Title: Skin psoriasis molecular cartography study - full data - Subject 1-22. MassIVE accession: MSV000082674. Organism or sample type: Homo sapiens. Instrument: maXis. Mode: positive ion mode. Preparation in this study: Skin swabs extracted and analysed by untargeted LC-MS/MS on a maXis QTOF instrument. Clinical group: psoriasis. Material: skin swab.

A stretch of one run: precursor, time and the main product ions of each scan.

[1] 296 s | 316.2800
{"msms": [[107.0832, 41], [184.2113, 30], [187.1009, 32], [250.2492, 189], [262.2542, 47], [263.2585, 51], [278.2471, 166], [279.2594, 38], [280.2625, 999], [281.2686, 94], [298.2754, 289], [299.2769, 82], [314.2097, 39], [316.2816, 283]]}

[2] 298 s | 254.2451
{"msms": [[158.0729, 115], [167.0665, 62], [181.0803, 48], [191.1819, 57], [195.1375, 62], [209.1845, 97], [217.1570, 57], [224.2363, 59], [236.2383, 162], [254.2485, 999]]}

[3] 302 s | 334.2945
{"msms": [[119.0830, 359], [123.0405, 631], [125.0917, 421], [145.0971, 342], [149.0585, 552], [167.1082, 666], [173.0927, 342], [223.0689, 421], [223.0941, 649], [238.0782, 473], [265.1341, 430], [298.2559, 447], [316.2865, 999], [317.2657, 359]]}

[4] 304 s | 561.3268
{"msms": [[171.1051, 284], [189.1125, 377], [227.1307, 698], [245.1427, 318], [295.1854, 324], [355.2138, 548], [356.2153, 468], [369.2267, 451], [373.2258, 843], [387.2347, 380], [401.2263, 383], [525.3049, 679], [543.3128, 999], [559.3206, 488]]}

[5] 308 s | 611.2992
{"msms": [[99.0449, 566], [123.0811, 575], [164.0767, 610], [165.0845, 725], [211.0948, 796], [280.2659, 752], [320.1931, 628], [347.2244, 531], [423.1909, 583], [424.2124, 486], [425.2206, 645], [438.2104, 999], [451.2598, 699], [609.3195, 787]]}

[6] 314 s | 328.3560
{"msms": [[165.1215, 149], [168.0359, 119], [169.1211, 79], [183.0818, 119], [227.0968, 59], [245.0899, 97], [261.0431, 87], [275.0771, 124], [275.2009, 62], [285.2707, 164], [293.2064, 89], [304.2927, 92], [305.1109, 151], [328.3550, 999]]}

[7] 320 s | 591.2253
{"msms": [[137.0591, 309], [151.0738, 295], [163.0744, 387], [189.0896, 440], [191.1048, 283], [203.1027, 237], [205.0563, 500], [247.0589, 999], [248.0577, 216], [301.1688, 186], [327.1582, 559], [351.2080, 244], [417.2572, 207], [591.2171, 318]]}

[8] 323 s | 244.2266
{"msms": [[210.1569, 719], [226.2145, 999], [226.2305, 822], [227.2026, 897], [228.2073, 775]]}

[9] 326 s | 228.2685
{"msms": [[82.9403, 115], [108.0883, 87], [163.0974, 103], [191.1352, 113], [209.1470, 195], [209.9937, 44], [228.2657, 999]]}

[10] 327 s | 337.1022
{"msms": [[111.0695, 159], [203.0317, 129], [213.1084, 176], [241.1576, 44], [269.0628, 93], [296.1178, 135], [301.2447, 132], [319.2187, 66], [331.2181, 132], [335.1443, 123], [335.2212, 167], [337.1006, 999]]}

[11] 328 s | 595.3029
{"msms": [[167.0995, 147], [178.0580, 119], [264.2784, 142], [271.1749, 131], [285.1783, 115], [371.1035, 114], [407.1974, 147], [408.1979, 119], [421.2044, 183], [539.3499, 121], [550.3343, 130], [573.2677, 115], [593.3205, 126], [595.3080, 999]]}

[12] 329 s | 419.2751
{"msms": [[109.0696, 104], [185.0770, 95], [193.0965, 76], [247.0885, 76], [267.1415, 84], [275.1535, 85], [307.0992, 98], [332.1087, 84], [375.0034, 79], [377.2726, 79], [403.2743, 91], [417.2198, 76], [417.2602, 210], [419.2763, 999]]}

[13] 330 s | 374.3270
{"msms": [[119.0497, 726], [212.9919, 131], [225.1622, 158], [237.1134, 557], [255.2344, 999], [256.2312, 284], [265.1469, 289], [270.1245, 196], [278.1957, 156], [307.1180, 156], [323.2338, 145], [339.1514, 202], [341.2460, 158], [358.2433, 134]]}

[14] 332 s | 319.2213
{"msms": [[121.0534, 65], [121.1022, 64], [161.1247, 48], [163.1573, 56], [175.0942, 79], [181.1608, 73], [205.0289, 42], [225.0424, 58], [231.1421, 52], [237.1829, 47], [301.1792, 47], [301.2072, 77], [317.2151, 102], [319.2230, 999]]}

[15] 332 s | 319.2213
{"msms": [[85.0645, 87], [93.0669, 70], [135.1192, 70], [153.0497, 78], [182.0164, 59], [217.0765, 60], [223.0904, 52], [225.1273, 91], [249.1751, 53], [281.2422, 104], [299.2518, 55], [301.2742, 57], [317.1997, 116], [319.2246, 999]]}

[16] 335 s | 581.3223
{"msms": [[141.0958, 99], [195.0640, 71], [206.1102, 71], [227.1729, 69], [239.0258, 69], [297.2079, 69], [309.2054, 69], [403.2048, 84], [409.2270, 70], [421.2289, 103], [427.2417, 68], [479.3505, 75], [579.3506, 97], [581.3227, 999]]}

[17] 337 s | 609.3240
{"msms": [[191.1236, 72], [295.2443, 76], [304.3026, 73], [305.1330, 93], [313.1144, 83], [343.1565, 77], [400.2435, 76], [421.2233, 231], [437.2136, 113], [449.2565, 91], [569.3316, 73], [607.3054, 149], [607.3413, 205], [609.3300, 999]]}

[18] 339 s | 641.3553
{"msms": [[163.1106, 319], [180.0886, 309], [189.1076, 256], [227.1295, 999], [257.1554, 238], [281.1724, 280], [397.2213, 519], [415.2298, 459], [433.2565, 228], [453.2502, 722], [454.2536, 312], [623.3362, 386], [624.3580, 309], [641.3522, 309]]}

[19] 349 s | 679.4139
{"msms": [[137.1375, 31], [250.1181, 36], [385.2229, 34], [403.2112, 33], [449.2615, 44], [454.2342, 44], [467.2378, 65], [469.2526, 37], [491.3076, 80], [492.3123, 35], [493.2731, 31], [677.3452, 109], [677.4011, 80], [679.4168, 999]]}

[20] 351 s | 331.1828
{"msms": [[161.1305, 289], [203.1272, 282], [207.1244, 235], [231.0759, 255], [250.1351, 131], [268.2612, 108], [279.2351, 193], [286.9460, 62], [315.2703, 193], [329.2946, 150], [329.3204, 150], [331.1877, 999]]}

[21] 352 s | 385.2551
{"msms": [[117.0922, 160], [119.0842, 123], [121.0990, 100], [165.0903, 121], [225.1340, 178], [233.0372, 107], [236.9740, 115], [252.1630, 136], [263.0874, 123], [282.2780, 94], [325.1781, 144], [331.2137, 115], [333.2659, 144], [385.2555, 999]]}

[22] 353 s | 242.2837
{"msms": [[146.3729, 58], [199.1026, 51], [242.2870, 999]]}

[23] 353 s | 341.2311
{"msms": [[97.0975, 28], [143.1032, 32], [163.1472, 25], [177.1269, 29], [226.0842, 37], [226.1467, 26], [233.1846, 52], [263.0508, 24], [263.1539, 27], [277.2145, 49], [296.2933, 38], [304.2302, 42], [339.2152, 25], [341.2327, 999]]}

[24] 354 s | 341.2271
{"msms": [[151.1171, 125], [233.0354, 49], [262.1013, 45], [271.0907, 68], [290.9740, 41], [298.1010, 52], [321.2357, 41], [323.2703, 48], [339.0383, 15], [341.2281, 999]]}

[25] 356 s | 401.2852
{"msms": [[97.0629, 46], [109.1012, 66], [126.0655, 34], [155.0987, 33], [205.1561, 34], [233.0631, 34], [240.0929, 41], [295.3048, 32], [296.2921, 140], [297.2956, 111], [301.1472, 42], [399.1825, 86], [399.2702, 51], [401.2841, 999]]}

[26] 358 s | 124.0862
{"msms": [[109.0353, 236], [124.0859, 999]]}

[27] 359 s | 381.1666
{"msms": [[152.9538, 285], [173.1312, 319], [192.1832, 361], [211.2122, 493], [227.1918, 999], [240.1613, 500], [259.1336, 271], [297.0911, 326], [335.2888, 389], [341.0993, 208], [361.2498, 250], [363.2155, 278], [363.2478, 201], [379.1947, 423]]}

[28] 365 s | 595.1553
{"msms": [[191.0308, 223], [193.0487, 194], [217.2029, 200], [227.1917, 176], [299.1098, 165], [322.2424, 162], [325.1959, 226], [341.0629, 176], [415.2505, 235], [496.2954, 167], [577.1306, 999], [579.3845, 153], [593.3288, 561], [593.4310, 185]]}

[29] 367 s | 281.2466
{"msms": [[95.0865, 999], [97.1025, 782], [115.0771, 573], [125.1343, 469], [165.1275, 513], [165.1501, 730], [171.1384, 756], [181.1585, 599], [197.1527, 426], [221.1923, 721], [245.2282, 417], [263.2409, 773], [265.2201, 408], [281.2440, 721]]}

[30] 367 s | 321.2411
{"msms": [[112.1221, 264], [173.1340, 999], [197.1823, 646], [199.1256, 808], [237.1464, 602], [275.1586, 808], [279.1726, 602], [287.2354, 206], [303.1848, 573], [319.2198, 588]]}
